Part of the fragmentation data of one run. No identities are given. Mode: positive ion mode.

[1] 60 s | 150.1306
1. (135.103 : 1.000)
2. (134.097 : 0.384)
3. (120.079 : 0.306)
4. (136.106 : 0.154)
5. (93.060 : 0.095)
6. (108.961 : 0.084)
7. (106.066 : 0.083)
8. (117.070 : 0.083)
9. (90.977 : 0.079)
10. (107.071 : 0.075)

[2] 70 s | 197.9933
1. (156.962 : 1.000)
2. (134.937 : 0.521)
3. (176.984 : 0.424)
4. (138.949 : 0.390)
5. (174.971 : 0.362)
6. (120.954 : 0.338)
7. (152.948 : 0.321)
8. (170.969 : 0.262)
9. (176.895 : 0.228)
10. (157.960 : 0.221)

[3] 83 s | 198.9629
1. (140.958 : 1.000)
2. (176.981 : 0.551)
3. (174.976 : 0.502)
4. (138.953 : 0.469)
5. (156.962 : 0.411)
6. (134.943 : 0.371)
7. (158.973 : 0.305)
8. (122.945 : 0.267)
9. (120.953 : 0.208)
10. (150.957 : 0.170)

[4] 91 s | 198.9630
1. (140.958 : 1.000)
2. (138.958 : 0.641)
3. (156.959 : 0.597)
4. (176.981 : 0.489)
5. (158.971 : 0.409)
6. (141.936 : 0.390)
7. (157.963 : 0.381)
8. (168.966 : 0.365)
9. (174.973 : 0.267)
10. (153.969 : 0.206)

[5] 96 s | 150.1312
1. (135.104 : 1.000)
2. (134.096 : 0.716)
3. (120.078 : 0.195)
4. (116.887 : 0.130)
5. (135.129 : 0.123)
6. (136.106 : 0.119)
7. (133.977 : 0.109)
8. (103.057 : 0.107)
9. (117.068 : 0.103)
10. (121.085 : 0.101)

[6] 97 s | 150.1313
1. (135.103 : 1.000)
2. (120.081 : 0.161)
3. (134.097 : 0.160)
4. (105.056 : 0.114)
5. (136.112 : 0.106)
6. (107.080 : 0.099)
7. (106.064 : 0.094)
8. (94.075 : 0.083)
9. (122.020 : 0.070)
10. (148.048 : 0.062)

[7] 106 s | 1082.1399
1. (161.108 : 1.000)
2. (144.083 : 0.628)
3. (143.071 : 0.142)
4. (1022.078 : 0.127)
5. (969.927 : 0.112)
6. (403.674 : 0.092)
7. (162.109 : 0.090)
8. (922.971 : 0.077)
9. (1023.930 : 0.075)
10. (922.032 : 0.060)

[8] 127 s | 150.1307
1. (135.103 : 1.000)
2. (134.093 : 0.320)
3. (150.129 : 0.288)
4. (120.080 : 0.263)
5. (106.064 : 0.113)
6. (136.107 : 0.105)
7. (117.074 : 0.102)
8. (122.101 : 0.102)
9. (93.068 : 0.088)
10. (122.018 : 0.071)

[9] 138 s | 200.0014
1. (138.950 : 1.000)
2. (156.960 : 0.556)
3. (158.969 : 0.533)
4. (140.957 : 0.523)
5. (122.950 : 0.510)
6. (174.974 : 0.392)
7. (116.929 : 0.288)
8. (125.935 : 0.225)
9. (160.970 : 0.222)
10. (175.970 : 0.212)

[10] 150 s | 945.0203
1. (607.433 : 1.000)
2. (788.276 : 0.933)
3. (107.965 : 0.864)
4. (792.405 : 0.864)
5. (748.701 : 0.797)
6. (773.854 : 0.712)
7. (927.827 : 0.661)
8. (800.741 : 0.627)
9. (116.861 : 0.509)
10. (767.633 : 0.492)

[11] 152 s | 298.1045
1. (136.061 : 1.000)
2. (137.066 : 0.192)
3. (276.921 : 0.112)
4. (152.056 : 0.104)
5. (198.864 : 0.104)
6. (145.947 : 0.101)
7. (194.949 : 0.094)
8. (254.929 : 0.094)
9. (134.939 : 0.091)
10. (212.924 : 0.083)

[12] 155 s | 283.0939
1. (136.061 : 1.000)
2. (212.901 : 0.116)
3. (257.909 : 0.111)
4. (237.078 : 0.108)
5. (265.896 : 0.108)
6. (216.088 : 0.105)
7. (137.061 : 0.103)
8. (154.068 : 0.098)
9. (266.897 : 0.098)
10. (99.991 : 0.096)

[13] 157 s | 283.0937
1. (136.061 : 1.000)
2. (242.920 : 0.133)
3. (198.122 : 0.124)
4. (214.041 : 0.120)
5. (170.967 : 0.113)
6. (281.107 : 0.113)
7. (240.134 : 0.111)
8. (261.913 : 0.111)
9. (201.187 : 0.104)
10. (195.033 : 0.100)

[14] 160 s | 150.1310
1. (135.104 : 1.000)
2. (134.095 : 0.471)
3. (150.128 : 0.332)
4. (120.081 : 0.169)
5. (136.107 : 0.166)
6. (133.979 : 0.098)
7. (133.098 : 0.088)
8. (128.957 : 0.085)
9. (118.067 : 0.082)
10. (107.087 : 0.075)

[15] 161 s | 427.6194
1. (136.061 : 1.000)
2. (112.049 : 0.304)
3. (332.071 : 0.192)
4. (192.077 : 0.186)
5. (216.085 : 0.165)
6. (350.828 : 0.149)
7. (424.209 : 0.136)
8. (235.096 : 0.126)
9. (240.161 : 0.124)
10. (184.070 : 0.118)

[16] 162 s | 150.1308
1. (135.104 : 1.000)
2. (134.097 : 0.319)
3. (120.082 : 0.248)
4. (136.106 : 0.221)
5. (121.090 : 0.125)
6. (94.071 : 0.088)
7. (93.054 : 0.079)
8. (103.053 : 0.071)
9. (119.072 : 0.069)
10. (150.127 : 0.063)

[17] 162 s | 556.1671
1. (136.062 : 1.000)
2. (137.064 : 0.191)
3. (119.036 : 0.119)
4. (366.087 : 0.105)
5. (309.134 : 0.103)
6. (409.425 : 0.102)
7. (412.826 : 0.102)
8. (510.010 : 0.102)
9. (207.072 : 0.100)
10. (400.968 : 0.098)

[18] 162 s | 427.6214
1. (136.063 : 1.000)
2. (192.076 : 0.271)
3. (216.094 : 0.259)
4. (161.128 : 0.176)
5. (288.928 : 0.161)
6. (346.873 : 0.161)
7. (202.066 : 0.159)
8. (377.217 : 0.156)
9. (119.048 : 0.151)
10. (173.084 : 0.151)

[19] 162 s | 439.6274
1. (136.061 : 1.000)
2. (143.114 : 0.374)
3. (332.076 : 0.252)
4. (133.061 : 0.214)
5. (194.131 : 0.211)
6. (256.036 : 0.204)
7. (112.051 : 0.198)
8. (165.088 : 0.198)
9. (394.878 : 0.198)
10. (396.169 : 0.195)

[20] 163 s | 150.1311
1. (135.103 : 1.000)
2. (134.095 : 0.421)
3. (120.079 : 0.235)
4. (136.107 : 0.135)
5. (126.967 : 0.062)
6. (116.932 : 0.059)
7. (105.054 : 0.052)
8. (122.093 : 0.051)
9. (108.082 : 0.050)
10. (138.095 : 0.049)

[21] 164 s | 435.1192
1. (136.061 : 1.000)
2. (216.091 : 0.261)
3. (174.082 : 0.132)
4. (316.847 : 0.129)
5. (332.198 : 0.114)
6. (116.066 : 0.110)
7. (339.041 : 0.105)
8. (238.065 : 0.101)
9. (281.036 : 0.101)
10. (383.687 : 0.096)

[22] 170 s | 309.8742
1. (129.101 : 1.000)
2. (199.179 : 0.504)
3. (148.060 : 0.190)
4. (257.196 : 0.178)
5. (294.919 : 0.153)
6. (256.112 : 0.130)
7. (301.680 : 0.126)
8. (227.175 : 0.113)
9. (230.149 : 0.107)
10. (102.055 : 0.096)

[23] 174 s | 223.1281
1. (144.081 : 1.000)
2. (117.056 : 0.199)
3. (143.070 : 0.182)
4. (145.085 : 0.180)
5. (104.118 : 0.112)
6. (117.073 : 0.112)
7. (134.945 : 0.112)
8. (154.909 : 0.112)
9. (101.949 : 0.108)
10. (135.053 : 0.108)

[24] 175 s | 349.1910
1. (144.065 : 1.000)
2. (131.079 : 0.570)
3. (295.124 : 0.539)
4. (128.106 : 0.531)
5. (243.146 : 0.516)
6. (327.215 : 0.492)
7. (129.102 : 0.477)
8. (214.134 : 0.461)
9. (329.902 : 0.461)
10. (171.965 : 0.445)

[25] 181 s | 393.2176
1. (268.864 : 1.000)
2. (316.160 : 0.883)
3. (172.025 : 0.818)
4. (237.139 : 0.805)
5. (269.170 : 0.792)
6. (144.929 : 0.779)
7. (198.079 : 0.779)
8. (136.081 : 0.766)
9. (265.140 : 0.766)
10. (116.073 : 0.753)

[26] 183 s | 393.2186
1. (356.212 : 1.000)
2. (285.138 : 0.962)
3. (159.095 : 0.861)
4. (241.968 : 0.861)
5. (334.905 : 0.848)
6. (213.089 : 0.810)
7. (170.049 : 0.797)
8. (278.078 : 0.797)
9. (253.032 : 0.785)
10. (305.133 : 0.772)

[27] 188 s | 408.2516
1. (136.077 : 1.000)
2. (334.661 : 0.859)
3. (313.131 : 0.848)
4. (199.106 : 0.794)
5. (399.232 : 0.794)
6. (392.217 : 0.729)
7. (295.120 : 0.718)
8. (314.686 : 0.718)
9. (266.165 : 0.707)
10. (336.711 : 0.707)

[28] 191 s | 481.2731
1. (155.093 : 1.000)
2. (110.070 : 0.933)
3. (455.271 : 0.920)
4. (312.959 : 0.867)
5. (345.093 : 0.853)
6. (417.055 : 0.853)
7. (331.843 : 0.827)
8. (120.069 : 0.814)
9. (434.225 : 0.814)
10. (444.243 : 0.814)

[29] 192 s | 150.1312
1. (135.104 : 1.000)
2. (134.095 : 0.570)
3. (120.080 : 0.459)
4. (136.108 : 0.238)
5. (150.127 : 0.139)
6. (107.074 : 0.124)
7. (94.063 : 0.075)
8. (148.116 : 0.069)
9. (116.931 : 0.067)
10. (96.998 : 0.060)

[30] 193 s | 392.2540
1. (335.208 : 1.000)
2. (343.716 : 1.000)
3. (298.182 : 0.946)
4. (149.020 : 0.919)
5. (129.061 : 0.820)
6. (197.128 : 0.739)
7. (285.179 : 0.694)
8. (317.095 : 0.631)
9. (206.963 : 0.622)
10. (289.172 : 0.622)

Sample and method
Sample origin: Acropora yongei
Mass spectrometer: maXis
Run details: method: C18 UPLC, positive ESI, maXis Q-TOF; material: coral tissue extract; extract: 70% methanol
Study: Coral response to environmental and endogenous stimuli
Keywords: coral, bleaching, growth, ontogeny
MassIVE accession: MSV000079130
